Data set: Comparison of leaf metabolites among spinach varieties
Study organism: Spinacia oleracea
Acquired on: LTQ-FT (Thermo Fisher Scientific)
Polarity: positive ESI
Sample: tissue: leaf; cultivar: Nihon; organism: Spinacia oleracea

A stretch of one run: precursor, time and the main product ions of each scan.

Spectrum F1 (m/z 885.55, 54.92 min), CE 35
607.18 , 999
547.27 , 571
857.52 , 170
579.27 , 45

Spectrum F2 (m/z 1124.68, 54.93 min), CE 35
1066.50 , 999
1106.58 , 238
995.58 , 61
1096.69 , 36
1038.54 , 31

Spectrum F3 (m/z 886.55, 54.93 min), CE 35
608.23 , 999
607.24 , 589
548.27 , 528
547.27 , 375
858.59 , 271
580.29 , 56
576.29 , 30

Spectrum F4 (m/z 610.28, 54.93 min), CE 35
449.22 , 999
448.24 , 970
398.26 , 945
397.23 , 831
578.27 , 334
195.14 , 172
436.15 , 138
437.18 , 137
366.19 , 135
365.15 , 112
577.36 , 108
236.13 , 96
369.28 , 88
368.20 , 83
196.15 , 66
592.30 , 62
337.22 , 49
434.20 , 38
593.27 , 35
224.27 , 34
348.17 , 33
561.03 , 33

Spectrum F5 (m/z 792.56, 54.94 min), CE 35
553.71 , 999
613.33 , 474
733.29 , 149
554.42 , 118
756.68 , 114
772.50 , 105
678.49 , 69
774.56 , 53
335.41 , 49
337.39 , 48
551.18 , 43
542.65 , 39
404.96 , 37
330.18 , 36
573.38 , 35
707.91 , 35
757.58 , 35

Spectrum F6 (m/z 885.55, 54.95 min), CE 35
607.21 , 999
547.26 , 526
857.61 , 184
579.34 , 42

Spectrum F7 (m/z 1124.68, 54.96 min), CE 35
1066.65 , 999
1106.67 , 287
1065.87 , 207
995.54 , 74
1096.74 , 36
1038.68 , 32

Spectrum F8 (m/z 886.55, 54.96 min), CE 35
608.21 , 999
607.18 , 625
548.31 , 536
547.26 , 387
858.56 , 292
580.36 , 55
579.27 , 32

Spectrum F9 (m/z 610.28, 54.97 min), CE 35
449.21 , 999
398.23 , 959
448.24 , 581
397.20 , 556
578.26 , 279
195.15 , 163
437.23 , 123
366.20 , 108
369.27 , 101
236.12 , 81
368.19 , 74
436.21 , 69
365.21 , 69
196.21 , 52
593.20 , 51
577.51 , 51
435.32 , 43
237.25 , 40
592.26 , 40
561.26 , 31

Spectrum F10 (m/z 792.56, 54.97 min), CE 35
553.87 , 999
613.37 , 611
733.56 , 293
554.73 , 263
595.39 , 182
748.18 , 139
732.53 , 137
335.30 , 123
731.80 , 96
757.05 , 96
585.55 , 88
490.74 , 77
779.02 , 76
775.53 , 70
693.45 , 63
501.33 , 60
651.32 , 59
716.33 , 59
653.39 , 48
567.67 , 45
521.66 , 44
267.10 , 43

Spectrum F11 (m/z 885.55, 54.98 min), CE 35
607.21 , 999
547.25 , 526
857.49 , 179
579.36 , 54

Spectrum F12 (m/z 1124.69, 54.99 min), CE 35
1066.61 , 999
1106.63 , 302
1065.91 , 157
995.66 , 82
1096.58 , 52
1038.60 , 46

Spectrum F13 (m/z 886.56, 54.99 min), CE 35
608.21 , 999
607.21 , 607
548.23 , 501
547.25 , 334
858.52 , 269
580.29 , 54

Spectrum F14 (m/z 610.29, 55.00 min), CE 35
449.21 , 999
398.20 , 891
448.16 , 761
397.18 , 580
578.35 , 326
195.08 , 162
366.25 , 117
437.08 , 112
436.12 , 112
365.19 , 105
369.12 , 82
236.22 , 67
368.12 , 66
577.22 , 64
196.21 , 46
592.29 , 36
435.10 , 33
593.24 , 32
224.17 , 32
237.28 , 32

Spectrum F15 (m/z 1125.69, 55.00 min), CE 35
1067.60 , 999
1107.66 , 252
1066.73 , 246
996.60 , 66
1106.91 , 47
1039.57 , 43
1097.59 , 37

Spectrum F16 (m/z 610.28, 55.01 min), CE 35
448.22 , 999
397.22 , 891
398.20 , 876
449.31 , 819
578.22 , 315
195.14 , 155
577.20 , 150
366.31 , 128
436.24 , 118
437.24 , 112
368.25 , 109
236.19 , 105
365.23 , 100
369.26 , 83
196.13 , 60
592.38 , 45
237.24 , 40
435.50 , 40
434.30 , 38
593.39 , 32

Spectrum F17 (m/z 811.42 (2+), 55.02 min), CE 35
736.74 , 999
680.20 , 569
737.46 , 313
788.26 , 168
1165.43 , 163
722.87 , 144
681.01 , 119
793.66 , 116
666.53 , 112
1164.43 , 112
788.93 , 104
1222.55 , 101
1166.56 , 69
1066.52 , 69
1065.52 , 66
727.93 , 62
308.29 , 36
995.46 , 31

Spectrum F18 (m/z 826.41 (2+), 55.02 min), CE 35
752.21 , 999
808.55 , 411
695.81 , 363
687.49 , 344
785.39 , 316
753.13 , 314
794.10 , 297
744.44 , 279
809.52 , 269
729.77 , 241
673.70 , 239
743.53 , 235
681.64 , 186
696.43 , 158
1063.57 , 153
735.33 , 137
688.34 , 136
786.06 , 128
1180.58 , 124
794.81 , 121
803.28 , 120
804.04 , 112

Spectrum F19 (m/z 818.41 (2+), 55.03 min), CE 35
786.54 , 999
736.56 , 844
679.98 , 651
1164.54 , 478
778.23 , 398
1165.69 , 245
744.24 , 221
1065.48 , 218
777.61 , 207
1221.46 , 202
800.79 , 197
801.48 , 170
994.55 , 142
665.79 , 134
722.49 , 131
687.59 , 116
1358.63 , 107
795.68 , 89
472.22 , 85
808.45 , 78
1066.51 , 77
727.46 , 77

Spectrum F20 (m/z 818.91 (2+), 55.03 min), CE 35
786.63 , 999
736.58 , 629
1164.51 , 318
679.76 , 314
777.74 , 254
680.47 , 253
1165.60 , 179
801.15 , 178
778.40 , 155
1065.42 , 152
744.47 , 146
735.90 , 128
787.45 , 125
687.66 , 106
666.05 , 97
1221.55 , 93
737.39 , 92
1358.56 , 87
1066.61 , 75
722.60 , 74
779.10 , 73
809.45 , 68

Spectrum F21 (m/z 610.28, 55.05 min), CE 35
398.19 , 999
449.20 , 933
397.29 , 505
448.17 , 443
578.21 , 378
366.21 , 129
195.05 , 121
436.29 , 101
369.15 , 96
437.26 , 83
196.26 , 73
365.24 , 66
236.20 , 62
593.27 , 51
368.18 , 46
237.27 , 42
337.18 , 42
592.26 , 37
577.51 , 34
435.19 , 33

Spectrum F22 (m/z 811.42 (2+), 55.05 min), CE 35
736.71 , 999
680.21 , 533
737.40 , 350
722.98 , 216
1165.46 , 190
788.21 , 143
680.92 , 120
666.22 , 109
793.64 , 102
1066.51 , 82
1164.50 , 78
788.88 , 77
1065.51 , 64
666.96 , 57
1166.46 , 56
1222.66 , 54
727.89 , 51
1221.77 , 51
802.02 , 39
995.41 , 33

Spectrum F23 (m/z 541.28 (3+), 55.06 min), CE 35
736.52 , 999
491.31 , 147
509.68 , 100
680.07 , 71
737.39 , 55
497.90 , 37
525.34 , 32

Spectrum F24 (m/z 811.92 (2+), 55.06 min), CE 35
737.44 , 999
680.71 , 444
736.66 , 300
788.93 , 276
1166.51 , 152
666.78 , 125
723.17 , 100
1165.47 , 98
1223.52 , 93
679.98 , 89
681.40 , 88
794.46 , 87
793.77 , 63
1164.53 , 60
1067.46 , 57
1066.43 , 55
723.93 , 44
1222.58 , 40
728.71 , 38
665.92 , 36

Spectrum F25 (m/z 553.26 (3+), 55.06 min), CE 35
690.46 , 999
575.47 , 341
541.86 , 327
676.53 , 324
631.70 , 255
632.52 , 236
538.42 , 232
733.07 , 221
701.55 , 220
533.66 , 203
457.04 , 198
621.90 , 196
681.68 , 163
425.91 , 150
481.14 , 132
460.84 , 130
451.45 , 129
691.32 , 122
747.02 , 121
468.05 , 111
489.79 , 110
519.65 , 109

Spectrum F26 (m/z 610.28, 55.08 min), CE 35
398.20 , 999
449.12 , 958
397.22 , 509
448.16 , 465
578.23 , 285
366.30 , 160
437.11 , 121
369.22 , 115
195.09 , 97
236.24 , 78
368.22 , 57
365.22 , 56
593.21 , 42
196.23 , 38
436.22 , 37
224.18 , 32

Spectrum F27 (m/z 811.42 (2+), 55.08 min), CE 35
736.77 , 999
680.39 , 703
737.48 , 290
666.30 , 209
1165.56 , 190
722.86 , 184
788.56 , 165
1222.54 , 113
793.64 , 93
1066.57 , 91
1164.72 , 84
1166.55 , 72
1065.63 , 67
456.32 , 51
681.31 , 46
728.11 , 45
1223.76 , 38
794.44 , 37
308.29 , 32
723.56 , 32

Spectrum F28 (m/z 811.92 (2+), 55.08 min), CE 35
737.61 , 999
680.54 , 779
736.78 , 588
788.78 , 214
1166.54 , 171
666.99 , 158
794.15 , 141
723.22 , 129
1165.52 , 115
681.42 , 106
789.47 , 87
666.04 , 82
1067.45 , 74
1223.54 , 70
1222.60 , 62
1164.52 , 62
1066.44 , 56
1167.65 , 47
728.09 , 40
996.41 , 37
728.78 , 36
724.00 , 36

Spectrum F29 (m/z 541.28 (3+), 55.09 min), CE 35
736.49 , 999
491.30 , 104
509.62 , 77
525.62 , 45
679.76 , 44
497.66 , 43

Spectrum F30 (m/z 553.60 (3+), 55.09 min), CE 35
690.54 , 999
631.97 , 664
541.90 , 643
575.42 , 383
533.61 , 265
676.55 , 253
701.40 , 242
681.97 , 237
425.94 , 234
691.42 , 227
457.03 , 227
630.49 , 214
460.73 , 178
451.46 , 178
510.14 , 162
633.06 , 141
747.23 , 139
510.97 , 135
547.42 , 130
466.44 , 130
610.09 , 123
529.32 , 119

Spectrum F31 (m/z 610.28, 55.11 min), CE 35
449.22 , 999
398.20 , 877
397.19 , 611
448.18 , 588
578.29 , 320
195.15 , 152
366.25 , 128
437.28 , 116
577.44 , 84
436.28 , 84
365.19 , 81
236.21 , 74
369.24 , 68
368.22 , 65
196.14 , 59
592.33 , 49
174.21 , 41
237.24 , 39
435.41 , 34
367.57 , 33
381.27 , 32

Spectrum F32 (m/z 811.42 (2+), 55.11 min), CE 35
736.90 , 999
680.22 , 407
1165.52 , 143
681.02 , 131
788.54 , 131
723.06 , 107
666.14 , 84
1066.44 , 57
1222.54 , 52
1164.44 , 51
1166.57 , 39
1065.41 , 38
728.08 , 36
1221.57 , 35
787.91 , 33
666.90 , 32
794.03 , 32
722.40 , 32

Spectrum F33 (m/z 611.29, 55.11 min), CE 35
450.14 , 999
399.35 , 853
449.22 , 762
398.35 , 646
579.27 , 409
397.38 , 355
448.29 , 238
437.20 , 120
195.07 , 117
367.24 , 116
366.19 , 100
438.27 , 100
436.18 , 86
578.64 , 80
369.17 , 79
593.26 , 72
236.13 , 68
370.34 , 65
196.12 , 65
237.28 , 64
365.10 , 60
594.34 , 55

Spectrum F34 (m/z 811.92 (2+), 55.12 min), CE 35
737.40 , 999
680.93 , 604
736.76 , 477
680.20 , 302
788.74 , 222
1166.60 , 222
794.06 , 186
738.10 , 168
1165.64 , 152
667.09 , 144
1223.57 , 120
723.53 , 114
666.17 , 114
722.79 , 89
728.61 , 81
1164.54 , 74
789.57 , 69
1067.44 , 66
1066.45 , 64
1222.49 , 63
995.39 , 54
1065.42 , 46

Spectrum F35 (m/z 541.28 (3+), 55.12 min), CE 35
736.52 , 999
491.33 , 107
509.60 , 78
525.56 , 61
497.94 , 56

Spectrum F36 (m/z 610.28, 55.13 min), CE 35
449.21 , 999
398.28 , 937
448.23 , 474
397.18 , 459
578.36 , 307
195.20 , 185
437.09 , 138
366.24 , 136
369.19 , 104
368.13 , 75
365.24 , 65
236.28 , 59
436.24 , 58
196.23 , 57
237.29 , 39
577.48 , 37
592.25 , 33

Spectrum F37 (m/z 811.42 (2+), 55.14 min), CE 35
736.71 , 999
680.36 , 589
737.46 , 282
666.15 , 166
788.30 , 155
723.06 , 149
1165.59 , 147
1164.77 , 109
793.54 , 99
1222.56 , 93
788.95 , 79
727.97 , 77
1066.45 , 77
1166.67 , 63
1065.41 , 51
666.87 , 45
995.39 , 42
1221.57 , 40
722.35 , 34
794.33 , 32
1223.57 , 32
1067.53 , 31

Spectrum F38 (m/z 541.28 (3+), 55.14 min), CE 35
736.50 , 999
491.31 , 115
509.63 , 91
679.95 , 55
525.72 , 46
497.77 , 43

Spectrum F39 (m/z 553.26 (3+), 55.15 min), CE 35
690.53 , 999
632.02 , 348
575.42 , 301
701.51 , 276
676.27 , 259
457.04 , 254
541.73 , 231
425.94 , 211
681.68 , 197
533.65 , 179
538.39 , 145
519.93 , 139
481.28 , 138
622.19 , 137
460.58 , 128
529.33 , 123
682.54 , 121
691.46 , 115
677.26 , 113
583.45 , 105
466.61 , 102
494.91 , 94

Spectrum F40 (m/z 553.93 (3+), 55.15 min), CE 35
631.99 , 999
690.20 , 796
541.74 , 629
690.99 , 575
575.35 , 530
733.06 , 466
676.62 , 443
681.91 , 342
621.96 , 341
701.30 , 325
538.24 , 309
633.03 , 287
547.53 , 275
473.95 , 246
425.90 , 239
533.33 , 233
701.96 , 202
532.40 , 202
481.35 , 192
533.98 , 192
528.68 , 184
451.40 , 179

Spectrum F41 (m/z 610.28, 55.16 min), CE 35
449.19 , 999
398.28 , 940
448.19 , 796
397.21 , 681
578.37 , 343
195.12 , 161
366.23 , 139
436.20 , 112
437.20 , 97
368.18 , 92
365.18 , 88
577.23 , 79
369.13 , 71
236.18 , 71
592.28 , 61
196.14 , 52
435.29 , 45
237.22 , 42
174.31 , 35
593.34 , 35
224.20 , 33

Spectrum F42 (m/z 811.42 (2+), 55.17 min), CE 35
736.75 , 999
680.46 , 554
737.54 , 290
788.50 , 226
1165.60 , 159
722.80 , 122
666.26 , 114
1222.51 , 84
793.67 , 82
1164.64 , 76
1066.50 , 75
679.82 , 71
666.96 , 67
723.46 , 52
1166.67 , 52
727.92 , 44
995.54 , 43
681.45 , 38
1065.46 , 32
1221.54 , 31

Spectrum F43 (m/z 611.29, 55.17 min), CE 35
450.13 , 999
399.21 , 805
449.17 , 744
398.26 , 689
397.23 , 344
579.43 , 324
448.19 , 201
578.79 , 153
438.15 , 116
437.17 , 105
195.11 , 92
370.27 , 80
367.17 , 76
366.19 , 69
237.21 , 67
196.10 , 67
236.16 , 64
365.18 , 58
369.25 , 56
368.16 , 49
435.29 , 39
593.17 , 38

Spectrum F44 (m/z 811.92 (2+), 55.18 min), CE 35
737.44 , 999
680.91 , 402
736.65 , 312
680.16 , 235
788.96 , 210
723.13 , 145
1166.53 , 142
666.54 , 125
1165.52 , 112
794.32 , 78
1223.61 , 61
1164.39 , 58
728.29 , 53
1067.52 , 52
1222.61 , 45
793.71 , 41
1066.46 , 41
1167.55 , 40
308.23 , 36
794.95 , 34

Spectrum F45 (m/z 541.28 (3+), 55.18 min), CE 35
736.54 , 999
491.44 , 111
509.69 , 78
525.54 , 51
679.93 , 43
737.48 , 39
497.80 , 36

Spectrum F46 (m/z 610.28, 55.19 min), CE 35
449.19 , 999
398.20 , 910
448.16 , 574
397.23 , 465
578.25 , 358
195.14 , 153
366.20 , 139
437.19 , 138
369.30 , 78
365.31 , 73
236.15 , 62
436.20 , 59
368.31 , 57
592.25 , 47
196.20 , 34
434.36 , 32
237.33 , 31

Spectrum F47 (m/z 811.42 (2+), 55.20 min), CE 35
736.65 , 999
680.11 , 478
737.45 , 229
788.38 , 193
1165.48 , 163
680.90 , 152
666.15 , 151
722.68 , 123
1164.54 , 119
1222.53 , 76
1066.44 , 64
793.12 , 62
793.83 , 53
1065.48 , 52
995.43 , 43
728.44 , 43
727.64 , 43
723.50 , 42
1221.55 , 41
1166.53 , 38
666.98 , 38
994.39 , 35

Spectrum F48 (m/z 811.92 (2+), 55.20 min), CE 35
737.50 , 999
736.82 , 469
680.92 , 418
680.17 , 275
788.82 , 235
666.74 , 171
1166.54 , 164
1165.54 , 108
723.36 , 105
794.41 , 97
1223.53 , 87
793.69 , 65
1164.55 , 64
789.56 , 56
1066.51 , 52
1222.46 , 50
1067.53 , 46
722.73 , 44
728.10 , 43
1167.55 , 39
723.99 , 38
995.52 , 35

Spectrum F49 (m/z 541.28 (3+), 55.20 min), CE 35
736.53 , 999
491.37 , 142
509.88 , 121
737.53 , 54
525.92 , 49
680.19 , 39
482.05 , 33

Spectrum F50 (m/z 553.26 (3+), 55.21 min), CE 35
690.50 , 999
632.07 , 608
681.67 , 257
457.07 , 239
489.86 , 223
538.41 , 222
575.19 , 204
701.53 , 188
622.42 , 162
621.59 , 159
676.38 , 159
451.16 , 153
677.38 , 146
541.68 , 146
733.20 , 144
467.98 , 143
527.81 , 128
668.07 , 106
547.35 , 99
532.28 , 97
425.81 , 95
746.97 , 93

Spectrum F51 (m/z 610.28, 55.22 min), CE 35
449.23 , 999
398.23 , 968
397.22 , 544
448.22 , 525
578.26 , 231
195.11 , 158
436.42 , 104
437.29 , 101
366.21 , 101
369.29 , 79
365.14 , 77
577.44 , 74
236.23 , 68
196.19 , 51
368.29 , 45
593.38 , 38
435.28 , 33
237.25 , 31

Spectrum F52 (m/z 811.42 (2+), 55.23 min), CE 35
736.93 , 999
680.18 , 338
788.49 , 149
680.88 , 142
722.95 , 122
793.75 , 116
1165.52 , 111
666.53 , 77
1164.53 , 65
665.93 , 65
1222.53 , 62
728.05 , 50
1166.50 , 44
1066.49 , 43
1065.61 , 40
995.48 , 37
738.04 , 31

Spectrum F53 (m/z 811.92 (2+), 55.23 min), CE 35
737.32 , 999
680.93 , 583
736.67 , 479
680.20 , 337
788.80 , 298
737.94 , 253
723.51 , 213
794.11 , 199
1166.53 , 180
1165.53 , 171
666.75 , 169
1223.52 , 91
1067.39 , 78
1164.42 , 70
789.57 , 69
1066.43 , 68
722.64 , 67
728.27 , 55
1222.50 , 53
1167.55 , 51
308.12 , 41
665.76 , 37

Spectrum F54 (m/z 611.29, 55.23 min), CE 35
450.25 , 999
399.25 , 770
449.19 , 739
398.24 , 720
579.25 , 380
397.28 , 350
448.18 , 228
367.24 , 117
195.10 , 104
437.25 , 98
593.49 , 89
438.14 , 87
370.22 , 74
369.25 , 73
366.19 , 72
196.15 , 69
365.22 , 60
578.36 , 58
436.41 , 57
368.27 , 49
594.37 , 49
236.09 , 44

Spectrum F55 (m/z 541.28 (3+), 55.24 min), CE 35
736.32 , 999
737.03 , 724
491.29 , 184
509.62 , 117
497.90 , 89
680.09 , 85
525.72 , 80
510.31 , 30

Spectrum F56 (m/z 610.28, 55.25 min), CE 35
449.16 , 999
398.26 , 965
397.25 , 578
448.21 , 546
578.24 , 382
195.11 , 150
366.26 , 115
437.20 , 113
369.27 , 92
365.19 , 91
368.10 , 69
436.15 , 68
577.30 , 59
236.19 , 55
592.30 , 52
196.18 , 44
237.16 , 41
174.25 , 32
435.25 , 30

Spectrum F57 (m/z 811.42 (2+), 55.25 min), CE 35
736.64 , 999
680.14 , 498
737.44 , 195
788.14 , 151
722.64 , 132
1164.55 , 126
1165.52 , 126
666.13 , 118
680.93 , 94
793.17 , 68
793.95 , 63
1221.56 , 61
1065.44 , 58
1222.49 , 58
788.93 , 57
727.73 , 45
1066.40 , 44
723.39 , 40
1166.56 , 35
994.37 , 35
802.08 , 31

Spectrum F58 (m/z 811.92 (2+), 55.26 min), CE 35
737.40 , 999
680.67 , 510
736.56 , 258
788.94 , 232
1166.56 , 151
723.57 , 115
1165.51 , 111
666.96 , 110
794.16 , 102
679.75 , 80
681.41 , 72
728.54 , 66
666.13 , 65
1164.49 , 62
1222.54 , 55
1066.47 , 50
1223.47 , 49
1067.53 , 49
722.81 , 48

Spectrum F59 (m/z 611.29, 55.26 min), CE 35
450.18 , 999
399.23 , 767
449.24 , 707
398.23 , 664
579.27 , 441
397.19 , 364
448.22 , 262
438.13 , 159
367.27 , 125
195.05 , 94
437.11 , 90
366.32 , 85
578.23 , 84
196.13 , 78
369.11 , 77
236.27 , 71
365.32 , 70
436.38 , 68
237.30 , 66
370.11 , 58
368.15 , 52
593.20 , 51

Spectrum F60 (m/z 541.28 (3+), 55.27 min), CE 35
736.29 , 999
736.90 , 798
491.33 , 245
509.66 , 179
525.68 , 131
680.05 , 126
497.68 , 62
626.36 , 51
582.78 , 40
